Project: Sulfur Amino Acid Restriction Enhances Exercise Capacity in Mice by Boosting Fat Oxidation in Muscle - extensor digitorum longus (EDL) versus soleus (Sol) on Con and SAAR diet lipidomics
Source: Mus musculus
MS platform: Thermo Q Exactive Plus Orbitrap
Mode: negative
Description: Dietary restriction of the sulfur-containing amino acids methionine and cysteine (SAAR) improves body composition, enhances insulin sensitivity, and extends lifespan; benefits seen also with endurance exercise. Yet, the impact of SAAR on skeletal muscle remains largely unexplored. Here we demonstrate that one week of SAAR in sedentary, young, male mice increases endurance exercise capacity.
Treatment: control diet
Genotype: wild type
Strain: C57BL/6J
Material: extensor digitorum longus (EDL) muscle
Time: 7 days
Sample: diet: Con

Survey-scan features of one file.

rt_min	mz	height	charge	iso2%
15.13	850.510	1.4e5	-	-
15.13	507.478	1.3e5	-	-
15.13	988.626	1.2e5	-	-
15.13	956.558	1.2e5	-	-
15.13	777.696	1.0e5	-	-
15.13	775.644	9.0e4	-	-
15.13	223.134	8.2e4	-	-
15.15	843.658	8.1e5	1	20
15.15	882.622	5.5e5	1	21
15.15	841.580	1.3e5	-	-
15.15	734.569	1.0e5	-	-
15.17	599.318	8.0e5	1	48
15.17	626.338	5.2e5	1	21
15.17	493.250	3.8e5	1	-
15.17	700.621	2.7e5	-	-
15.17	645.345	2.2e5	-	-
15.17	852.612	2.1e5	1	-
15.17	562.917	2.0e5	1	-
15.17	617.457	1.1e5	-	-
15.20	849.596	6.3e5	1	-
15.20	878.626	6.0e5	1	-
15.20	832.607	3.4e5	-	-
15.20	493.266	2.9e5	1	-
15.20	904.581	2.1e5	1	-
15.20	631.604	1.3e5	-	-
15.20	563.778	1.2e5	-	-
15.20	696.612	1.2e5	-	-
15.20	997.866	9.5e4	-	-
15.20	649.650	9.0e4	-	-
15.22	920.638	7.0e5	1	18
15.22	561.453	6.5e5	1	-
15.22	683.195	3.9e5	1	76
15.22	850.557	3.2e5	1	-
15.22	819.655	2.9e5	1	-
15.22	772.587	2.0e5	1	-
15.22	627.132	1.9e5	-	-
15.22	673.505	1.7e5	-	-
15.22	780.513	1.3e5	-	-
15.22	629.130	1.2e5	-	-
15.22	702.618	1.0e5	-	-
15.24	808.546	7.6e5	1	-
15.24	842.569	4.2e5	-	-
15.24	951.677	2.8e5	1	29
15.24	857.593	1.9e5	-	-
15.24	605.588	1.8e5	-	-
15.24	509.457	1.8e5	-	-
15.24	854.627	1.8e5	-	-
15.24	789.534	1.5e5	-	-
15.24	847.425	1.4e5	-	-
15.24	813.708	1.2e5	-	-
15.24	680.979	8.7e4	-	-
15.27	886.557	6.3e5	1	-
15.27	753.562	2.1e5	-	-
15.27	831.556	2.0e5	-	-
15.27	677.646	1.8e5	1	-
15.27	449.361	1.8e5	-	-
15.27	845.631	1.5e5	-	-
15.27	856.654	1.3e5	-	-
15.27	291.160	9.6e4	-	-
15.29	814.641	4.8e5	1	-
15.29	437.436	4.3e5	1	-
15.29	636.558	4.1e5	1	-
15.29	790.595	2.5e5	1	-
15.29	817.617	1.7e5	-	-
15.29	983.876	1.6e5	1	-
15.29	639.532	1.4e5	-	-
15.29	909.639	1.1e5	-	-
15.29	867.549	9.2e4	-	-
15.29	837.638	9.1e4	-	-
15.29	241.145	8.3e4	-	-
15.29	645.558	8.2e4	-	-
15.31	815.561	2.3e5	-	-
15.31	730.618	2.1e5	-	-
15.31	967.881	8.8e4	-	-
15.34	837.541	6.0e5	1	-
15.34	773.862	4.9e5	-	-
15.34	756.556	4.4e5	1	-
15.34	733.707	2.1e5	-	-
15.34	393.374	1.9e5	-	-
15.34	725.641	1.8e5	-	-
15.34	998.767	1.5e5	-	-
15.34	474.286	1.1e5	-	-
15.34	227.165	9.2e4	-	-
15.34	662.970	8.9e4	-	-
15.34	967.763	8.2e4	-	-
15.36	621.474	8.3e5	1	-
15.36	745.609	7.5e5	-	-
15.36	831.660	7.2e5	1	22
15.36	634.542	4.7e5	1	-
15.36	938.550	3.4e5	-	-
15.36	889.701	2.8e5	1	-
15.36	773.876	2.2e5	-	-
15.36	955.843	1.8e5	1	-
15.36	723.544	1.7e5	-	-
15.36	791.636	1.5e5	-	-
15.36	696.637	1.4e5	-	-
15.36	763.274	1.3e5	-	-
15.36	605.457	1.3e5	-	-
15.36	476.338	1.1e5	-	-
15.36	939.848	1.0e5	-	-
15.36	637.517	1.0e5	-	-
15.36	250.145	8.1e4	-	-
15.36	505.405	7.9e4	-	-
15.38	749.559	8.2e5	-	-
15.38	859.520	2.3e5	1	-
15.38	882.668	2.3e5	1	-
15.38	581.435	1.6e5	-	-
15.38	608.453	1.6e5	-	-
15.38	977.730	1.4e5	-	-
15.38	830.571	1.3e5	-	-
15.38	880.641	1.2e5	-	-
15.38	981.770	1.1e5	-	-
15.38	629.572	1.1e5	-	-
15.38	553.404	9.0e4	-	-
15.38	996.789	9.0e4	-	-
15.38	740.589	8.8e4	-	-
15.41	771.521	5.4e5	1	-
15.41	832.503	4.5e5	1	-
15.41	647.635	2.3e5	1	-
15.41	223.028	2.1e5	-	-
15.41	835.501	1.9e5	-	-
15.41	791.712	1.8e5	-	-
15.41	914.544	1.1e5	1	-
15.41	813.541	1.1e5	-	-
15.41	341.196	9.1e4	-	-
15.41	615.558	8.2e4	-	-
15.43	832.548	6.2e5	1	-
15.43	677.434	4.3e5	1	-
15.43	939.553	1.7e5	-	-
15.43	808.503	1.1e5	-	-
15.43	684.609	9.8e4	-	-
15.43	731.693	9.6e4	-	-
15.43	667.598	9.4e4	-	-
15.43	884.638	8.4e4	-	-
15.45	857.676	6.2e5	-	-
15.45	826.557	5.4e5	1	-
15.45	954.642	1.7e5	1	-
15.45	763.717	1.6e5	1	-
15.45	207.139	1.1e5	-	-
15.45	835.627	1.1e5	-	-
15.48	704.551	8.4e5	1	-
15.48	624.069	7.5e5	-	-
15.48	653.527	6.8e5	1	48
15.48	920.638	5.9e5	-	-
15.48	986.770	4.6e5	1	28
15.48	830.693	3.2e5	1	-
15.48	747.517	3.0e5	-	-
15.48	858.721	2.2e5	-	-
15.48	609.559	2.0e5	-	-
15.48	682.563	1.9e5	-	-
15.48	592.530	1.6e5	-	-
15.48	682.604	1.6e5	-	-
15.48	882.563	1.6e5	-	-
15.48	643.497	1.4e5	-	-
15.48	688.553	1.4e5	-	-
15.48	652.530	1.3e5	-	-
15.48	692.479	1.2e5	-	-
15.48	733.497	1.1e5	-	-
15.48	671.543	1.0e5	-	-
15.48	663.969	8.4e4	-	-
15.50	529.426	6.5e5	1	-
15.50	654.568	5.9e5	1	-
15.50	599.490	5.4e5	-	-
15.50	650.554	5.2e5	1	25
15.50	706.561	5.1e5	1	-
15.50	876.712	4.2e5	1	-
15.50	890.728	4.1e5	1	-
15.50	686.571	3.7e5	1	-
15.50	668.547	3.0e5	1	-
15.50	862.696	2.8e5	1	-
15.50	804.614	2.7e5	-	-
15.50	904.742	2.7e5	1	-
15.50	922.652	2.2e5	-	-
15.50	722.526	2.2e5	-	-
15.50	696.578	1.7e5	1	-
15.50	848.594	1.7e5	-	-
15.50	696.615	1.6e5	-	-
15.50	600.973	1.6e5	-	-
15.50	846.793	1.4e5	-	-
15.50	692.602	1.4e5	-	-
15.50	694.602	1.3e5	-	-
15.50	668.581	1.3e5	-	-
15.50	308.296	1.2e5	-	-
15.50	693.604	1.0e5	-	-
15.50	590.533	9.8e4	-	-
15.52	932.317	7.5e5	1	-
15.52	640.552	2.5e5	1	-
15.52	696.486	1.8e5	-	-
15.52	600.993	1.2e5	-	-
15.55	876.573	4.1e5	1	-
15.55	940.565	2.4e5	1	-
15.57	517.405	4.5e5	1	-
15.57	627.304	2.9e5	1	-
15.57	806.628	2.8e5	1	-
15.57	762.510	2.4e5	1	-
15.57	839.558	2.0e5	-	-
15.57	805.616	1.6e5	-	-
15.57	799.566	1.4e5	-	-
15.57	596.526	1.3e5	-	-
15.57	923.658	1.2e5	-	-
15.59	866.673	6.2e5	1	-
15.59	567.281	2.3e5	-	-
15.59	827.726	1.4e5	-	-
15.61	748.387	5.4e5	1	-
15.61	861.538	2.8e5	-	-
15.61	773.534	1.7e5	-	-
15.64	860.639	6.3e5	-	-
15.64	834.524	4.7e5	1	33
15.64	764.562	2.0e5	1	-
15.64	491.484	1.9e5	-	-
15.64	481.426	1.9e5	-	-
15.66	842.630	7.5e5	1	-
15.66	701.614	6.7e5	1	-
15.66	675.561	5.5e5	1	32
15.66	864.577	5.4e5	-	-
15.66	651.476	4.9e5	-	-
15.66	900.573	4.3e5	1	-
15.66	965.760	3.6e5	-	-
15.66	841.628	3.3e5	-	-
15.66	997.763	3.3e5	1	-
15.66	869.646	2.5e5	-	-
15.66	698.606	2.3e5	-	-
15.66	266.152	2.1e5	-	-
15.66	241.108	2.1e5	-	-
15.66	671.587	1.7e5	-	-
15.66	852.574	1.7e5	-	-
15.66	866.589	1.7e5	-	-
15.66	761.591	1.5e5	-	-
15.66	763.285	1.4e5	-	-
15.66	285.171	1.3e5	-	-
15.66	301.202	1.3e5	-	-
15.66	313.130	1.2e5	-	-
15.66	245.139	1.1e5	-	-
15.66	299.114	1.1e5	-	-
15.66	740.560	9.9e4	-	-
15.68	806.572	7.6e5	1	-
15.68	341.109	7.2e5	-	-
15.68	672.487	6.7e5	1	-
15.68	411.158	6.4e5	1	36
15.68	725.560	6.3e5	-	-
15.68	645.469	6.2e5	1	36
15.68	753.567	6.0e5	-	-
15.68	309.174	5.4e5	-	-
15.68	774.637	5.4e5	1	-
15.68	337.236	4.6e5	-	-
15.68	326.188	4.6e5	-	-
15.68	365.268	4.5e5	-	-
15.68	571.498	4.4e5	1	34
15.68	404.105	4.4e5	-	-
15.68	669.515	3.7e5	-	-
15.68	717.573	3.5e5	-	-
15.68	353.201	3.4e5	-	-
15.68	243.160	3.3e5	-	-
15.68	463.284	3.3e5	-	-
15.68	204.904	3.1e5	-	-
15.68	201.113	3.0e5	-	-
15.68	615.442	2.8e5	1	-
15.68	257.140	2.7e5	-	-
15.68	490.302	2.6e5	-	-
15.68	397.226	2.6e5	-	-
15.68	298.157	2.6e5	-	-
15.68	728.643	2.5e5	-	-
15.68	215.129	2.5e5	-	-
15.68	701.516	2.5e5	-	-
15.68	995.787	2.5e5	1	-
15.68	315.181	2.4e5	-	-
15.68	227.093	2.4e5	-	-
15.68	671.491	2.3e5	-	-
15.68	299.187	2.3e5	-	-
15.68	808.280	2.3e5	-	-
15.68	870.564	2.2e5	-	-
15.68	832.643	2.2e5	-	-
15.68	981.768	2.1e5	-	-
15.68	663.629	2.1e5	-	-
15.68	453.205	2.1e5	-	-
15.68	202.903	2.0e5	-	-
15.68	200.950	1.9e5	-	-
15.68	287.114	1.9e5	-	-
15.68	285.135	1.9e5	-	-
15.68	201.904	1.8e5	-	-
15.68	281.176	1.7e5	-	-
15.68	257.176	1.7e5	-	-
15.68	217.108	1.7e5	-	-
15.68	734.943	1.6e5	-	-
15.68	949.763	1.6e5	1	-
15.68	678.498	1.6e5	-	-
15.68	301.166	1.6e5	-	-
15.68	209.027	1.6e5	-	-
15.68	503.250	1.6e5	-	-
15.68	840.576	1.5e5	-	-
15.68	287.150	1.5e5	-	-
15.68	225.985	1.5e5	-	-
15.68	241.145	1.4e5	-	-
15.68	337.206	1.4e5	-	-
15.68	259.155	1.3e5	-	-
15.68	903.549	1.3e5	-	-
15.68	227.129	1.3e5	-	-
15.68	431.229	1.3e5	-	-
15.68	211.098	1.3e5	-	-
15.68	749.705	1.3e5	-	-
15.68	983.875	1.2e5	-	-
15.68	321.211	1.2e5	-	-
15.68	283.119	1.2e5	-	-
15.68	668.516	1.2e5	-	-
15.68	662.913	1.2e5	-	-
15.68	331.177	1.2e5	-	-
15.68	343.140	1.1e5	-	-
15.68	665.966	1.1e5	-	-
15.68	343.177	1.0e5	-	-
15.68	868.606	1.0e5	-	-
15.68	259.082	1.0e5	-	-
15.68	223.134	1.0e5	-	-
15.68	331.140	1.0e5	-	-
15.68	285.098	1.0e5	-	-
15.68	967.763	1.0e5	-	-
15.68	283.155	1.0e5	-	-
15.68	225.113	9.8e4	-	-
15.71	215.093	4.8e5	-	-
15.71	242.176	4.7e5	-	-
15.71	245.103	4.3e5	-	-
15.71	309.102	3.9e5	-	-
15.71	333.156	3.7e5	-	-
15.71	784.547	3.6e5	-	-
15.71	650.574	3.6e5	1	-
15.71	771.630	3.3e5	-	-
15.71	903.633	3.3e5	1	-
15.71	273.135	3.3e5	-	-
15.71	285.207	3.3e5	-	-
15.71	831.663	3.0e5	-	-
15.71	728.534	3.0e5	-	-
15.71	243.124	2.9e5	-	-
15.71	294.179	2.8e5	-	-
15.71	733.566	2.7e5	-	-
15.71	231.087	2.7e5	-	-
15.71	229.108	2.7e5	-	-
15.71	201.077	2.6e5	-	-
15.71	259.119	2.6e5	-	-
15.71	653.551	2.5e5	-	-
15.71	229.145	2.4e5	-	-
15.71	271.119	2.4e5	-	-
15.71	249.150	2.4e5	-	-
15.71	973.811	2.1e5	-	-
15.71	257.103	2.0e5	-	-
15.71	313.239	2.0e5	-	-
15.71	299.150	2.0e5	-	-
15.71	243.087	1.9e5	-	-
15.71	226.982	1.9e5	-	-
15.71	750.563	1.9e5	-	-
15.71	273.098	1.8e5	-	-
15.71	271.155	1.8e5	-	-
15.71	315.145	1.7e5	-	-
15.71	301.130	1.7e5	-	-
15.71	357.192	1.7e5	-	-
15.71	327.218	1.6e5	-	-
15.71	463.378	1.6e5	-	-
15.71	231.124	1.6e5	-	-
15.71	373.187	1.5e5	-	-
15.71	736.225	1.5e5	-	-
15.71	359.172	1.5e5	-	-
15.71	830.630	1.5e5	-	-
15.71	731.608	1.4e5	-	-
15.71	345.156	1.4e5	-	-
15.71	343.213	1.4e5	-	-
15.71	417.213	1.3e5	-	-
15.71	269.140	1.3e5	-	-
15.71	213.113	1.3e5	-	-
15.71	817.581	1.2e5	-	-
15.71	993.791	1.1e5	-	-
15.71	255.124	1.1e5	-	-
15.71	357.156	1.1e5	-	-
15.71	387.202	1.1e5	-	-
15.71	277.145	1.0e5	-	-
15.71	403.197	1.0e5	-	-
15.73	744.592	3.9e5	-	-
15.73	473.400	3.7e5	-	-
15.73	790.633	3.6e5	1	-
15.73	758.571	2.2e5	-	-
15.73	622.542	2.1e5	-	-
15.73	926.590	2.0e5	-	-
15.73	329.161	1.8e5	-	-
15.73	761.926	1.7e5	-	-
15.73	255.088	1.6e5	-	-
15.73	311.150	1.3e5	-	-
15.73	789.735	1.3e5	-	-
15.73	317.161	1.3e5	-	-
15.73	213.077	1.2e5	-	-
15.73	327.145	1.1e5	-	-
15.73	273.171	1.1e5	-	-
15.73	663.969	1.1e5	-	-
15.73	803.749	1.1e5	-	-
15.73	375.166	1.1e5	-	-
15.73	873.545	1.0e5	-	-
15.73	389.182	9.8e4	-	-
15.75	728.596	3.2e5	-	-
15.75	566.552	3.0e5	-	-
15.75	997.859	2.7e5	1	-
15.75	659.551	2.0e5	-	-
15.75	780.596	1.7e5	-	-
15.75	341.161	1.2e5	-	-
15.75	295.155	1.1e5	-	-
